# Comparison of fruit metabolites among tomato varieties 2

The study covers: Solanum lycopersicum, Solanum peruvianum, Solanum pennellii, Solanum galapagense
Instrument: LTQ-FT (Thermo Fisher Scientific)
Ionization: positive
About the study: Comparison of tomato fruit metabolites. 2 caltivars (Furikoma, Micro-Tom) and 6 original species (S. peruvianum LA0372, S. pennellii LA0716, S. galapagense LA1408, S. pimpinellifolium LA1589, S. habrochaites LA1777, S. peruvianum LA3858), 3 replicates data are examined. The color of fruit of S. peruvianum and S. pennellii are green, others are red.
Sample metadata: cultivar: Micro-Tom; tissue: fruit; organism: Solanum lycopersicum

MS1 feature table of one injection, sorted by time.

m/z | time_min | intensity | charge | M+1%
470.358 | 40.02 | 1.3e4 | - | -
611.276 | 40.02 | 7.5e3 | - | -
609.311 | 40.02 | 7.3e3 | - | -
1139.618 | 40.02 | 6.2e3 | - | -
380.041 | 40.05 | 5.4e3 | - | -
810.604 | 40.05 | 5.3e3 | - | -
379.030 | 40.05 | 4.4e3 | - | -
787.590 | 40.08 | 7.3e3 | - | -
235.213 | 40.08 | 3.4e3 | - | -
782.540 | 40.11 | 8.7e3 | - | -
756.540 | 40.11 | 6.6e3 | - | -
541.617 | 40.15 | 1.5e4 | - | -
143.118 | 40.15 | 9.2e3 | - | -
1141.665 | 40.15 | 8.9e3 | - | -
236.184 | 40.18 | 7.8e4 | - | -
381.036 | 40.18 | 2.0e4 | - | -
224.186 | 40.18 | 1.1e4 | - | -
271.189 | 40.18 | 8.5e3 | - | -
345.282 | 40.21 | 9.9e3 | - | -
612.209 | 40.21 | 6.7e3 | - | -
759.543 | 40.21 | 4.0e3 | - | -
308.001 | 40.24 | 2.0e4 | - | -
249.206 | 40.27 | 2.6e4 | - | -
610.304 | 40.27 | 7.5e3 | - | -
1124.648 | 40.27 | 6.3e3 | - | -
786.622 | 40.27 | 5.4e3 | - | -
818.415 | 40.30 | 1.4e4 | 2 | 75
758.540 | 40.36 | 5.1e3 | - | -
692.452 | 40.39 | 1.3e4 | - | -
376.050 | 40.39 | 8.1e3 | - | -
338.342 | 40.42 | 2.6e4 | - | -
382.030 | 40.42 | 1.6e4 | - | -
541.617 | 40.42 | 9.0e3 | - | -
381.036 | 40.49 | 2.1e4 | - | -
698.486 | 40.49 | 1.0e4 | - | -
380.043 | 40.49 | 8.1e3 | - | -
249.206 | 40.52 | 2.7e4 | - | -
812.422 | 40.52 | 7.2e3 | - | -
761.570 | 40.52 | 6.7e3 | - | -
798.549 | 40.52 | 4.2e3 | - | -
799.552 | 40.61 | 5.6e3 | - | -
761.591 | 40.65 | 4.9e4 | - | -
1102.705 | 40.65 | 4.0e4 | - | -
494.325 | 40.65 | 3.3e4 | - | -
249.206 | 40.65 | 2.9e4 | - | -
381.036 | 40.65 | 2.3e4 | - | -
1120.732 | 40.65 | 1.6e4 | - | -
142.098 | 40.65 | 1.5e4 | - | -
339.345 | 40.65 | 1.3e4 | - | -
917.623 | 40.68 | 1.1e4 | - | -
377.033 | 40.68 | 4.9e3 | - | -
327.272 | 40.71 | 1.1e4 | - | -
811.402 | 40.77 | 1.2e4 | - | -
1141.664 | 40.77 | 1.1e4 | - | -
812.421 | 40.80 | 8.8e3 | - | -
381.036 | 40.83 | 2.1e4 | - | -
253.086 | 40.83 | 1.2e4 | - | -
756.557 | 40.86 | 3.9e4 | - | -
249.206 | 40.86 | 2.7e4 | - | -
308.001 | 40.86 | 2.2e4 | - | -
1120.730 | 40.86 | 1.1e4 | - | -
377.046 | 40.86 | 1.0e4 | - | -
788.610 | 40.86 | 9.7e3 | - | -
1124.646 | 40.86 | 8.1e3 | - | -
1118.730 | 40.89 | 5.1e4 | - | -
236.185 | 40.92 | 7.0e4 | - | -
308.001 | 40.95 | 2.1e4 | - | -
760.569 | 40.95 | 1.4e4 | - | -
698.486 | 40.95 | 1.1e4 | - | -
798.548 | 40.95 | 9.1e3 | - | -
1101.699 | 40.98 | 5.6e4 | - | -
309.998 | 40.98 | 2.1e4 | - | -
540.939 | 40.98 | 1.5e4 | - | -
1140.619 | 40.98 | 6.4e3 | - | -
811.385 | 40.98 | 6.2e3 | - | -
376.050 | 40.98 | 6.1e3 | - | -
1119.690 | 41.01 | 9.1e3 | - | -
143.118 | 41.01 | 8.7e3 | - | -
377.033 | 41.01 | 6.8e3 | - | -
338.343 | 41.04 | 5.1e4 | - | -
380.042 | 41.04 | 6.4e3 | - | -
266.233 | 41.10 | 3.3e4 | - | -
480.310 | 41.10 | 3.2e4 | - | -
309.998 | 41.10 | 2.2e4 | - | -
142.098 | 41.10 | 1.3e4 | - | -
745.559 | 41.10 | 6.2e3 | - | -
755.570 | 41.13 | 7.7e3 | - | -
249.206 | 41.19 | 2.6e4 | - | -
799.571 | 41.19 | 2.1e4 | - | -
308.001 | 41.22 | 2.4e4 | - | -
782.553 | 41.22 | 1.2e4 | - | -
376.023 | 41.22 | 8.1e3 | - | -
540.604 | 41.25 | 1.9e4 | - | -
636.425 | 41.25 | 1.7e4 | - | -
142.098 | 41.25 | 1.1e4 | - | -
338.343 | 41.28 | 5.2e4 | 1 | 34
798.568 | 41.28 | 4.7e4 | - | -
541.617 | 41.28 | 1.5e4 | - | -
762.595 | 41.28 | 1.1e4 | - | -
610.305 | 41.31 | 5.9e3 | - | -
